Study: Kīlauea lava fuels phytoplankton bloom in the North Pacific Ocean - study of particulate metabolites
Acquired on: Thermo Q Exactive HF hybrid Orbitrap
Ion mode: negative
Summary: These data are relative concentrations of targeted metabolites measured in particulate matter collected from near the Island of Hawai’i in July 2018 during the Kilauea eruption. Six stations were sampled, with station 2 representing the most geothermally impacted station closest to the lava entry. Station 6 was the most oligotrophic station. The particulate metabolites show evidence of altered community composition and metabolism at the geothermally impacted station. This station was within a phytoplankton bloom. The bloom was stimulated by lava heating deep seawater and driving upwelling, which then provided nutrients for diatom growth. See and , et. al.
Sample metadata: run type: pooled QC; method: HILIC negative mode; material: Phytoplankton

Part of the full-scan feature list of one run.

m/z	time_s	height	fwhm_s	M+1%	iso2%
115.039	185	9.9e4	19	-	-
167.836	185	7.0e4	21	-	-
112.998	185	5.8e4	6	-	-
233.154	185	5.3e4	7	-	-
651.808	186	9.6e4	12	-	-
64.000	186	7.4e4	13	-	-
562.874	187	2.1e5	15	-	-
430.836	187	1.9e5	9	-	-
209.045	187	1.1e5	11	-	-
60.977	187	6.6e4	5	-	-
348.870	188	1.8e5	18	-	-
132.867	188	1.5e5	18	-	-
130.930	188	9.5e4	12	-	-
281.249	188	7.8e4	10	-	-
207.865	189	2.2e5	8	-	-
125.899	189	2.1e5	11	-	-
437.803	189	1.9e5	8	-	-
292.802	189	1.7e5	7	-	-
296.798	189	1.4e5	6	-	-
196.866	189	1.4e5	6	-	-
435.805	189	1.3e5	7	-	-
517.770	189	1.3e5	6	-	-
301.768	189	1.3e5	9	-	-
285.800	189	9.9e4	5	-	-
419.837	189	8.8e4	5	-	-
148.112	189	8.4e4	20	-	-
439.801	189	8.1e4	6	-	-
152.035	189	5.6e4	10	-	-
346.872	189	2.1e5	17	-	-
216.830	189	1.8e5	9	-	-
194.868	189	1.5e5	9	-	-
303.766	189	1.4e5	9	-	-
515.772	189	1.4e5	7	-	-
154.942	189	1.3e5	17	-	-
649.810	189	1.2e5	8	-	-
127.896	189	1.0e5	10	-	-
169.833	189	1.0e5	17	-	-
519.768	189	8.2e4	6	-	-
134.864	190	9.6e4	18	-	-
143.915	190	7.1e4	9	-	-
140.965	190	6.2e4	12	-	-
227.719	191	1.2e5	30	-	-
340.908	191	8.7e4	15	-	-
125.899	192	1.7e5	9	-	-
117.018	192	6.1e4	10	-	-
61.009	193	1.1e5	39	-	-
250.145	193	6.0e4	8	-	-
60.974	194	1.0e5	13	-	-
89.023	194	1.0e5	76	-	-
212.937	194	8.4e4	18	-	-
109.040	195	2.4e5	13	-	-
60.967	195	1.0e5	11	-	-
210.932	195	7.1e4	18	-	-
137.027	196	6.2e4	14	-	-
82.040	197	1.6e5	9	-	-
60.957	198	1.5e5	15	-	-
238.109	199	8.9e4	33	-	-
156.943	200	1.0e5	52	-	-
98.024	201	5.5e4	11	-	-
126.952	203	1.0e5	7	-	-
129.055	203	4.9e4	10	-	-
283.629	204	8.9e4	321	-	-
132.983	204	8.1e4	15	-	-
148.112	204	5.8e4	9	-	-
211.282	204	7.4e4	16	-	-
140.965	204	6.5e4	18	-	-
112.998	205	6.2e4	8	-	-
196.910	207	2.9e5	12	-	-
126.904	207	1.5e5	11	-	-
281.249	207	7.1e4	13	-	-
325.185	207	6.7e4	10	-	-
117.091	207	5.7e4	8	-	-
60.967	208	1.1e5	13	-	-
61.004	208	1.0e5	20	-	-
133.991	210	8.6e4	12	-	-
132.867	210	5.3e4	5	-	-
60.957	212	2.1e5	24	-	-
61.017	213	1.3e5	8	-	-
107.035	213	9.0e4	9	-	-
366.036	213	8.9e4	9	-	-
292.892	213	8.6e4	22	-	-
60.869	215	3.0e5	10	-	-
132.983	215	1.0e5	40	-	-
75.993	217	6.2e4	13	-	-
61.017	218	1.1e5	5	-	-
117.018	218	7.5e4	16	-	-
238.109	220	9.0e4	13	-	-
109.040	220	7.7e4	10	-	-
311.169	221	9.2e4	47	-	-
325.185	221	8.6e4	7	-	-
169.069	222	1.9e5	7	-	-
137.027	222	1.2e5	9	-	-
72.992	222	9.1e4	17	-	-
186.113	222	8.4e4	25	-	-
265.148	223	1.1e5	72	-	-
249.098	223	6.2e4	8	-	-
60.974	224	1.0e5	7	-	-
61.027	225	1.9e5	29	-	-
124.990	225	6.2e4	8	-	-
212.937	226	7.5e4	16	-	-
112.998	226	6.2e4	6	-	-
227.718	227	1.3e5	26	-	-
411.090	227	7.9e4	21	-	-
221.082	229	1.1e5	7	-	-
194.940	229	9.0e4	80	-	-
366.036	229	8.6e4	14	-	-
386.183	229	4.8e4	6	-	-
281.249	231	8.9e4	13	-	-
61.003	233	2.4e5	15	-	-
60.967	233	1.5e5	24	-	-
155.946	233	1.2e5	64	-	-
156.943	233	7.0e4	16	-	-
60.947	234	1.9e5	53	-	-
377.143	234	1.2e5	28	-	-
61.005	235	1.1e5	23	-	-
60.974	235	1.1e5	35	-	-
60.979	235	8.8e4	7	-	-
127.896	235	4.7e4	8	-	-
61.027	236	1.7e5	8	-	-
93.045	236	8.6e4	36	-	-
137.035	238	1.3e5	38	-	-
109.941	238	5.5e4	7	-	-
203.869	239	1.0e5	35	-	-
206.046	239	8.3e4	77	-	-
109.040	240	2.1e5	7	-	-
107.035	240	2.1e5	18	-	-
91.029	240	1.9e5	13	-	-
292.892	240	1.2e5	29	-	-
156.996	242	7.8e4	17	-	-
60.978	242	7.6e4	7	-	-
348.870	243	1.0e5	26	-	-
61.010	243	9.4e4	15	-	-
222.970	243	6.3e4	22	-	-
60.869	244	2.7e5	6	-	-
205.867	245	9.1e4	38	-	-
117.091	245	5.9e4	6	-	-
249.098	247	9.1e4	23	-	-
313.931	247	8.7e4	8	-	-
148.112	247	8.4e4	19	-	-
186.006	248	2.3e5	23	-	-
61.027	248	2.2e5	14	-	-
60.967	248	9.8e4	7	-	-
115.039	248	9.1e4	14	-	-
238.109	248	6.7e4	15	-	-
61.017	249	1.4e5	13	-	-
194.940	249	8.7e4	15	-	-
72.992	249	8.1e4	13	-	-
99.925	250	1.8e5	70	-	-
60.967	250	1.3e5	7	-	-
66.009	250	1.1e5	18	-	-
311.169	250	8.9e4	7	-	-
222.970	250	7.7e4	7	-	-
129.055	250	6.0e4	7	-	-
61.004	251	9.0e4	14	-	-
60.974	252	9.6e4	28	-	-
281.249	252	6.7e4	12	-	-
79.956	252	8.8e4	25	-	-
84.950	253	2.1e5	9	-	-
60.957	253	1.5e5	9	-	-
212.018	254	6.2e4	16	-	-
60.869	255	7.3e4	11	-	-
128.034	255	5.6e4	13	-	-
61.027	256	1.6e5	9	-	-
473.283	257	1.2e5	8	-	-
87.008	257	9.0e4	38	-	-
140.965	257	5.8e4	11	-	-
214.832	257	5.6e4	9	-	-
61.036	259	1.4e5	41	-	-
206.046	259	1.1e5	16	-	-
261.096	260	2.0e5	24	-	-
156.996	260	9.7e4	9	-	-
72.992	261	8.5e4	9	-	-
210.932	261	7.4e4	5	-	-
61.009	262	1.2e5	22	-	-
109.040	262	1.2e5	13	-	-
91.029	262	8.6e4	12	-	-
239.113	263	7.3e4	8	-	-
227.721	264	1.3e5	83	-	-
60.974	265	1.1e5	13	-	-
117.018	267	9.0e4	7	-	-
61.010	267	7.6e4	7	-	-
140.965	267	6.1e4	8	-	-
152.038	267	1.2e5	18	-	-
212.937	268	8.8e4	47	-	-
117.091	268	7.1e4	6	-	-
112.998	270	5.6e4	19	-	-
115.039	271	1.1e5	24	-	-
139.031	271	1.0e5	20	-	-
325.185	271	6.3e4	6	-	-
93.033	272	2.5e5	245	-	-
61.027	272	1.8e5	20	-	-
129.091	273	6.7e4	7	-	-
117.018	273	6.0e4	5	-	-
205.867	274	8.4e4	7	-	-
348.870	274	8.4e4	10	-	-
105.935	274	8.2e4	22	-	-
60.957	275	1.5e5	14	-	-
293.176	276	1.5e5	87	-	-
164.002	277	1.8e5	22	-	-
98.024	277	6.0e4	6	-	-
